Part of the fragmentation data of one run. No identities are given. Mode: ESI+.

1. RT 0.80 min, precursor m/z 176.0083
peak      Ion m/z   rel_int
=============================
1         95.0078   100
2         116.0053  46
3         86.0023   40
4         104.0110  38
5         125.0096  14
6         86.9938   14
7         118.0015  9
8         76.9970   9
9         146.0071  8
10        81.8706   6
11        107.0022  5
12        109.9824  5
13        86.9200   4
14        137.9268  4
15        81.9808   3
16        118.9386  3

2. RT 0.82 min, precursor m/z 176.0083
peak      Ion m/z   rel_int
=============================
1         95.0087   100
2         86.0034   35
3         116.0059  29
4         95.9995   25
5         104.0140  21
6         125.0125  12
7         82.8788   10
8         99.9913   8
9         98.9830   6
10        106.9978  6
11        78.9834   6
12        97.9957   5
13        76.9990   5
14        96.9958   5
15        137.0012  4
16        134.9471  4
17        157.0075  4
18        87.9264   4
19        134.9799  4
20        146.0026  3
21        95.9533   2
22        108.9964  2

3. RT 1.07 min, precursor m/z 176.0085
peak      Ion m/z   rel_int
=============================
1         95.0108   100
2         104.0137  77
3         86.0039   54
4         116.0058  47
5         146.0069  17
6         107.0021  16
7         120.9514  9
8         137.0029  9
9         109.9912  8
10        116.9869  7
11        125.0102  7
12        87.9301   5
13        77.9892   5
14        118.0009  4
15        104.0864  4
16        97.0303   3
17        103.9141  3

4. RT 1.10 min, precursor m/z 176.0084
peak      Ion m/z   rel_int
=============================
1         95.0097   100
2         116.0089  59
3         104.0140  45
4         86.0038   32
5         96.0057   19
6         146.0058  13
7         76.9994   10
8         118.9955  8
9         109.9898  7
10        125.0076  7
11        99.0002   7
12        108.9965  6
13        77.9901   6
14        117.0035  6
15        94.9872   5
16        118.0013  5
17        107.1202  4
18        136.9530  3

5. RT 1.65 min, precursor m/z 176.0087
peak      Ion m/z   rel_int
=============================
1         95.0094   100
2         86.0021   71
3         116.0075  50
4         104.0151  34
5         76.9985   25
6         86.9913   18
7         125.0131  13
8         137.0020  9
9         146.0050  9
10        98.1010   7
11        69.9888   7
12        110.9905  6
13        138.9809  6
14        117.0050  6
15        108.1380  6
16        97.9925   5
17        96.0007   5
18        134.0181  4
19        134.9792  4
20        77.9759   4

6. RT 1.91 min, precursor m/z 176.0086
peak      Ion m/z   rel_int
=============================
1         95.0090   100
2         86.0020   48
3         116.0063  40
4         104.0151  17
5         107.0003  15
6         86.9921   15
7         96.0041   11
8         77.9850   8
9         109.9868  8
10        134.9771  6
11        125.0108  4
12        137.0057  4
13        116.9958  4
14        108.9968  4
15        102.9482  4

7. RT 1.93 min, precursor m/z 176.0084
peak      Ion m/z   rel_int
=============================
1         95.0093   100
2         104.0144  30
3         116.0066  25
4         86.0031   13
5         86.9903   11
6         125.0116  10
7         108.9983  5
8         117.9982  4
9         78.1013   4
10        107.0068  4
11        95.9987   4
12        77.9821   4
13        103.9227  4
14        100.9849  4
15        86.0913   3
16        69.9833   3
17        146.0061  3
18        118.9912  3
19        102.9515  3
20        92.0676   3
21        138.9728  3
22        97.0057   2
23        104.0890  2

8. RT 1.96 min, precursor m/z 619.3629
peak      Ion m/z   rel_int
=============================
1         619.3696  100
2         115.0389  38
3         187.1082  25
4         201.1244  19
5         387.2265  19
6         315.1570  16
7         170.0838  11
8         84.0816   9
9         102.0920  8
10        183.1124  6
11        202.1085  5
12        301.1537  5
13        216.1203  5
14        319.2371  5
15        305.2179  5
16        169.1020  4
17        283.1339  4
18        501.2512  4
19        284.1353  4
20        433.2572  4
21        88.0601   3
22        100.0346  3
23        219.1283  3
24        137.1033  3
25        419.2466  3
26        339.0122  3
27        85.0923   2
28        580.6307  2

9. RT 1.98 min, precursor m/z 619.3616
peak      Ion m/z   rel_int
=============================
1         619.3669  100
2         115.0396  51
3         201.1236  40
4         102.0926  30
5         315.1590  26
6         305.2149  11
7         184.0966  9
8         88.0754   9
9         319.2323  8
10        86.0979   7
11        387.2276  7
12        87.0469   7
13        84.0824   6
14        433.2617  5
15        183.1137  5
16        233.1634  5
17        419.8710  5
18        302.0305  5
19        187.1083  4
20        114.0556  4
21        166.0856  4
22        516.2733  4
23        202.1135  4
24        515.2733  4
25        388.2270  4
26        100.0314  3
27        116.0406  3
28        171.0863  3

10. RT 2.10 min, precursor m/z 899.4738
peak      Ion m/z   rel_int
=============================
1         625.2928  100
2         313.1479  99
3         587.3451  82
4         257.0841  63
5         626.2891  43
6         588.3483  35
7         201.1205  30
8         84.0795   22
9         312.1574  20
10        243.0665  20
11        301.1392  20
12        606.8207  18
13        508.2313  14
14        367.1523  14
15        269.1149  13
16        606.3156  13
17        263.1060  13
18        251.2118  13
19        589.3464  13
20        70.0617   12
21        627.2984  12
22        623.3046  12
23        607.3163  11
24        315.1599  11
25        319.6527  9
26        140.0643  9
27        189.1104  9
28        171.0981  9

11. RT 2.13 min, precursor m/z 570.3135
peak      Ion m/z   rel_int
=============================
1         184.0971  100
2         387.2237  34
3         469.2285  29
4         370.2007  24
5         283.1299  24
6         187.1102  20
7         100.0395  19
8         269.1181  16
9         84.0810   15
10        85.0647   12
11        154.0838  11
12        166.0871  11
13        170.0847  8
14        151.0833  8
15        487.2451  8
16        185.0994  7
17        112.0403  6
18        138.0917  5
19        126.0347  5
20        86.0643   4
21        388.2234  4
22        152.0706  4
23        88.0756   4
24        168.0995  4
25        201.1268  4
26        72.0417   4
27        130.0520  4
28        483.2520  3

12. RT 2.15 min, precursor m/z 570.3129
peak      Ion m/z   rel_int
=============================
1         184.0972  100
2         483.2522  32
3         201.1255  26
4         102.0910  25
5         269.1133  21
6         166.0906  20
7         154.0892  19
8         84.0801   17
9         165.1016  15
10        170.0830  13
11        138.0889  12
12        85.0647   12
13        384.0464  9
14        100.0401  9
15        88.0745   8
16        526.1585  8
17        186.1284  7
18        187.1102  7
19        415.0960  7
20        125.0597  7
21        152.0749  6
22        362.1079  6
23        351.0573  6
24        370.2064  6
25        449.3132  6
26        469.2408  6
27        386.2503  6
28        112.0394  6

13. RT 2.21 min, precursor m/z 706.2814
peak      Ion m/z   rel_int
=============================
1         309.1156  100
2         345.1351  80
3         283.0965  61
4         291.1014  49
5         327.1251  40
6         346.1408  29
7         310.1175  28
8         263.1075  20
9         284.1013  16
10        281.1240  15
11        299.1280  11
12        536.1800  9
13        309.0717  8
14        264.1188  5
15        149.0224  5
16        282.1256  4
17        240.0685  4
18        247.0043  4
19        357.0587  3
20        292.0943  3
21        262.9011  3
22        137.0961  3
23        383.0901  3
24        265.3329  3
25        267.1038  3
26        193.0638  3
27        175.0397  3
28        317.0789  3

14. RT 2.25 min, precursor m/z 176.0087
peak      Ion m/z   rel_int
=============================
1         95.0096   100
2         86.0033   52
3         116.0055  39
4         104.0150  37
5         125.0108  17
6         146.0087  10
7         76.9955   10
8         96.0063   5
9         99.9856   5
10        69.9518   4
11        118.9922  4
12        86.9896   4
13        156.9921  3
14        116.9335  3
15        85.9529   3
16        134.9783  3
17        107.0021  3
18        109.9883  2
19        152.9951  2
20        91.0906   2
21        80.8837   2
22        87.9284   2

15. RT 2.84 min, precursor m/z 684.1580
peak      Ion m/z   rel_int
=============================
1         209.0454  100
2         210.0492  26
3         375.0430  23
4         151.0399  21
5         407.0659  14
6         352.0752  14
7         389.0569  11
8         393.0504  8
9         357.0297  5
10        152.0421  4
11        349.0591  4
12        359.0426  3
13        292.9985  3
14        311.0093  3
15        408.0681  3
16        211.0468  3
17        149.0237  2
18        371.0434  2
19        339.0179  2
20        353.2328  2
21        331.0493  2
22        177.0213  2
23        261.0417  2

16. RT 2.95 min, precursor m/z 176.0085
peak      Ion m/z   rel_int
=============================
1         95.0097   100
2         86.0035   48
3         116.0052  25
4         104.0148  20
5         96.0017   18
6         76.9974   16
7         146.0048  11
8         72.9926   9
9         125.0096  9
10        107.0012  8
11        88.0003   6
12        105.0175  5
13        137.0052  5
14        103.9819  4
15        107.9899  3
16        86.9806   2
17        102.9530  2

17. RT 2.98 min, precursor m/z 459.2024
peak      Ion m/z   rel_int
=============================
1         381.1928  100
2         303.1588  70
3         79.0210   50
4         191.1071  43
5         173.0968  28
6         239.1291  27
7         257.1586  27
8         231.1381  25
9         187.0751  25
10        285.1555  25
11        259.1714  23
12        203.1487  21
13        135.0814  21
14        243.1117  20
15        158.1078  19
16        231.1750  19
17        163.0782  19
18        209.1274  18
19        215.0834  18
20        109.0716  17
21        225.1283  17
22        108.0968  17
23        288.1749  17
24        268.7355  16
25        211.0765  16
26        166.0847  16
27        277.1197  15
28        117.0771  15

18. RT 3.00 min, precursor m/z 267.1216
peak      Ion m/z   rel_int
=============================
1         136.0874  100
2         93.0697   35
3         151.1164  20
4         179.1059  13
5         91.0543   12
6         119.0851  12
7         217.0875  11
8         108.0950  9
9         128.0494  8
10        173.0366  7
11        107.0845  7
12        137.0897  7
13        207.1085  7
14        94.0732   6
15        208.1081  6
16        122.0548  6
17        121.0634  6
18        125.0103  6
19        175.0758  5
20        92.0561   5
21        131.0833  5
22        193.0853  5
23        81.0321   5

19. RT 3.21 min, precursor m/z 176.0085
peak      Ion m/z   rel_int
=============================
1         95.0093   100
2         104.0136  33
3         86.0039   29
4         116.0044  19
5         96.0016   12
6         76.9990   11
7         146.0091  9
8         125.0102  6
9         86.9975   6
10        77.9896   4
11        73.0929   3
12        95.1270   3
13        72.9873   3
14        86.9763   3
15        117.0021  3
16        107.9949  3
17        79.9899   3
18        77.9766   3
19        85.9744   2
20        170.9998  2
21        109.9868  2

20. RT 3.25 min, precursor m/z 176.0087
peak      Ion m/z   rel_int
=============================
1         95.0091   100
2         86.0037   82
3         116.0058  53
4         104.0133  39
5         146.0075  33
6         86.9948   24
7         125.0103  10
8         95.9973   9
9         136.9586  8
10        97.9942   8
11        76.9990   6
12        117.8499  6
13        116.9970  5
14        102.9587  5
15        137.0020  5
16        107.0040  5
17        118.9488  4
18        109.9881  4
19        88.9443   2

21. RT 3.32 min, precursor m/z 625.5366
peak      Ion m/z   rel_int
=============================
1         535.4907  100
2         121.1023  96
3         109.1013  79
4         107.0858  77
5         149.1338  74
6         95.0857   74
7         163.1503  71
8         147.1177  65
9         135.1175  55
10        133.1008  46
11        137.1299  46
12        189.1638  43
13        191.1771  42
14        81.0689   41
15        123.1164  36
16        536.4993  34
17        175.1508  33
18        203.1823  31
19        177.1639  29
20        553.5010  27
21        205.1988  25
22        119.0861  25
23        93.0708   23
24        229.1967  21
25        161.1334  18
26        105.0706  17
27        97.1016   17
28        124.1216  16

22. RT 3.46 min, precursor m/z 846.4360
peak      Ion m/z   rel_int
=============================
1         119.0865  100
2         415.2141  64
3         135.0813  64
4         281.1390  20
5         129.0565  13
6         231.0333  12
7         416.2173  11
8         107.0853  10
9         120.0907  10
10        136.0871  9
11        147.0654  7
12        415.1615  4
13        399.1475  4
14        167.1105  3
15        299.0854  3
16        105.0687  3
17        432.2031  2
18        81.0352   2

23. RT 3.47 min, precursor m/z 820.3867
peak      Ion m/z   rel_int
=============================
1         415.2129  100
2         269.0838  91
3         119.0871  90
4         201.0189  53
5         135.0825  52
6         389.1632  50
7         287.0925  43
8         203.0368  40
9         227.0711  33
10        107.0883  25
11        120.0892  18
12        169.1260  16
13        85.0622   15
14        231.0271  14
15        281.1405  14
16        129.0562  13
17        399.1498  13
18        288.0951  10
19        372.1481  9
20        167.1065  9
21        289.1432  8
22        118.0576  8
23        371.1536  8
24        102.8632  7
25        360.2126  7
26        137.9776  7
27        415.9153  7
28        652.0441  7

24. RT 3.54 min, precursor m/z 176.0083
peak      Ion m/z   rel_int
=============================
1         95.0099   100
2         86.0033   68
3         116.0067  57
4         104.0131  52
5         107.0006  30
6         146.0060  21
7         86.8802   13
8         102.9514  10
9         125.0120  9
10        109.9871  8
11        100.9822  7
12        85.9778   6
13        108.9861  5
14        97.9959   5
15        95.0714   5
16        79.0214   4
17        86.9877   3
18        77.9879   3

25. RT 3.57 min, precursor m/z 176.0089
peak      Ion m/z   rel_int
=============================
1         95.0092   100
2         86.0048   60
3         116.0064  54
4         104.0136  48
5         76.9993   30
6         146.0097  13
7         77.9975   11
8         125.0109  11
9         89.0094   10
10        107.1468  9
11        107.9879  8
12        86.1186   8
13        108.8611  8
14        96.1164   7
15        160.0732  5

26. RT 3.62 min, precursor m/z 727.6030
peak      Ion m/z   rel_int
=============================
1         587.5182  100
2         95.0866   57
3         588.5280  55
4         107.0839  44
5         109.1008  43
6         105.0679  38
7         149.1340  38
8         175.1491  34
9         163.1465  31
10        135.1205  29
11        605.5296  27
12        121.1007  27
13        569.5135  26
14        81.0685   25
15        147.1174  22
16        161.1356  22
17        229.1999  15
18        570.5054  15
19        159.1148  14
20        145.0999  14
21        85.0663   14
22        133.1007  14
23        606.5258  13
24        231.2115  13
25        489.4515  13
26        217.1969  13
27        353.3160  13
28        203.1830  12

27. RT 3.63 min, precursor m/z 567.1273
peak      Ion m/z   rel_int
=============================
1         567.1291  100
2         509.0868  12
3         549.1235  11
4         521.1214  9
5         477.0885  9
6         492.1085  8
7         459.0440  7
8         467.0818  6
9         494.0759  5
10        524.1122  5
11        215.0381  5
12        522.1232  5
13        506.2834  5
14        448.0883  4
15        449.0454  4
16        519.0751  4
17        492.0765  4
18        491.0746  4
19        167.0820  4
20        496.1208  4
21        519.1089  4
22        363.0982  4
23        525.1224  4
24        505.1083  4
25        425.1416  3
26        495.0830  3
27        507.0959  3
28        415.0807  3

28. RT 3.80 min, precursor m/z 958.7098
peak      Ion m/z   rel_int
=============================
1         205.1982  100
2         629.5678  64
3         149.1340  56
4         222.2225  47
5         647.5869  36
6         630.5797  35
7         175.1489  34
8         109.0984  32
9         153.1248  30
10        135.1211  28
11        95.0810   20
12        163.1528  19
13        147.1185  19
14        121.1024  14
15        159.1157  13
16        489.4511  12
17        161.1263  12
18        631.5927  11
19        189.1697  11
20        179.1868  11
21        357.3150  11
22        289.2514  10
23        285.2638  10
24        533.4646  9
25        205.0806  9
26        543.4996  8
27        217.2078  8
28        552.4894  8

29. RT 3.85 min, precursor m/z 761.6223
peak      Ion m/z   rel_int
=============================
1         761.6311  100
2         759.6100  1
3         599.0923  1
4         384.1935  1
5         662.5681  1
6         83.0859   1
7         272.0437  1
8         403.1088  1
9         363.1422  1
10        513.5101  1
11        396.2974  1
12        726.6230  1
13        365.2139  1
14        109.1003  1
15        226.9862  1
16        339.1460  1
17        321.1988  1
18        324.3068  1
19        677.4932  1
20        666.5196  1

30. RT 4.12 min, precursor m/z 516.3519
peak      Ion m/z   rel_int
=============================
1         103.0389  100
2         241.1438  98
3         373.1873  94
4         247.2067  91
5         131.0713  53
6         121.0654  46
7         135.0822  44
8         165.0919  42
9         309.1701  40
10        133.0875  39
11        291.2329  37
12        147.0697  35
13        315.1827  30
14        209.1188  29
15        87.0423   27
16        499.3227  25
17        327.1769  25
18        191.0937  25
19        248.2071  25
20        85.1029   24
21        335.2553  22
22        374.1934  21
23        221.1166  19
24        259.2078  18
25        271.1618  17
26        163.0997  17
27        119.0599  15
28        303.2339  15

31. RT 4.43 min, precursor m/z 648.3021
peak      Ion m/z   rel_int
=============================
1         580.2449  100
2         648.3076  77
3         295.1338  38
4         548.2244  36
5         336.1619  25
6         368.1833  24
7         253.0833  23
8         549.2194  22
9         308.1646  21
10        119.0486  18
11        254.0899  17
12        185.0679  15
13        208.1122  14
14        267.1401  14
15        579.2422  13
16        121.0613  13
17        187.0408  13
18        219.1036  13
19        581.2601  12
20        344.1404  12
21        581.2294  11
22        296.1411  11
23        337.1702  10
24        231.0938  10
25        196.1117  10
26        262.1024  9
27        248.0727  9
28        200.0729  9

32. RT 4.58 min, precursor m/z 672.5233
peak      Ion m/z   rel_int
=============================
1         672.5225  100
2         655.4996  61
3         89.0602   54
4         133.0850  40
5         177.1106  32
6         656.5180  19
7         285.2754  14
8         283.1752  10
9         73.0632   9
10        459.2842  8
11        221.1408  7
12        611.4597  7
13        107.0684  6
14        197.2269  6
15        656.6707  6
16        557.3734  6
17        655.4350  5
18        326.9331  5
19        86.1059   5
20        585.2526  5
21        71.0841   5
22        117.1014  5
23        331.3135  5
24        158.0925  4
25        289.1794  4
26        415.2646  4
27        85.0897   4
28        286.2900  4

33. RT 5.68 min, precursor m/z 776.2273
peak      Ion m/z   rel_int
=============================
1         299.0624  100
2         355.0691  96
3         225.0430  73
4         371.1001  57
5         285.0104  56
6         223.0648  50
7         359.0284  41
8         167.0568  40
9         73.0456   28
10        91.0592   26
11        356.0726  24
12        226.0461  21
13        300.0612  18
14        429.0839  18
15        297.0822  18
16        341.0163  15
17        149.0494  14
18        445.1212  13
19        446.1207  12
20        373.0828  12
21        266.9994  12
22        207.0353  12
23        168.0575  11
24        303.0215  10
25        281.0545  10
26        301.0540  10
27        430.0982  10
28        372.1067  10

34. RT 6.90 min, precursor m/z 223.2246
peak      Ion m/z   rel_int
=============================
1         150.1366  100
2         149.1339  58
3         109.1015  32
4         92.0579   27
5         120.0613  16
6         91.0568   15
7         80.0574   15
8         120.0911  14
9         95.0877   13
10        107.0862  13
11        106.0331  13
12        94.0724   11
13        149.0940  11
14        81.0693   11
15        93.0691   9
16        151.1387  8
17        119.0611  8
18        124.1144  8
19        108.0908  6
20        110.1037  6
21        123.1189  6

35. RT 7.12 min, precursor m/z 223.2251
peak      Ion m/z   rel_int
=============================
1         150.1356  100
2         123.1181  27
3         94.0710   24
4         206.1985  22
5         121.1003  22
6         149.1332  19
7         80.0609   17
8         122.1034  15
9         93.0473   11
10        93.0693   10
11        108.0875  9
12        97.8748   5

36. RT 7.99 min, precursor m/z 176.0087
peak      Ion m/z   rel_int
=============================
1         95.0092   100
2         86.0040   42
3         116.0062  31
4         104.0136  30
5         125.0108  13
6         146.0077  10
7         86.9929   7
8         76.9974   7
9         96.0006   5
10        107.0001  5
11        87.9979   4
12        137.0024  4
13        107.9898  4
14        77.9867   4
15        96.9988   3
16        156.9848  3
17        108.9912  2

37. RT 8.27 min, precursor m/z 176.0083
peak      Ion m/z   rel_int
=============================
1         95.0082   100
2         104.0159  47
3         116.0060  30
4         86.0037   15
5         125.0110  15
6         146.0091  11
7         106.9983  10
8         86.9928   10
9         76.9973   9
10        79.0218   7
11        95.9996   7
12        137.0069  7
13        105.0133  7
14        87.9888   4
15        99.9882   4
16        100.9856  4
17        103.9935  4
18        109.9873  3
19        103.0133  3
20        97.0026   3
21        82.0000   3
22        94.9526   3
23        86.9293   3
24        95.0892   3

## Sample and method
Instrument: Maxis II HD Bruker q-TOF
Sample: run type: standard; material: methyl 2-(2,6-dihydroxy-4-methylbenzoyl)-3-hydroxy-5-methoxybenzoate
Project: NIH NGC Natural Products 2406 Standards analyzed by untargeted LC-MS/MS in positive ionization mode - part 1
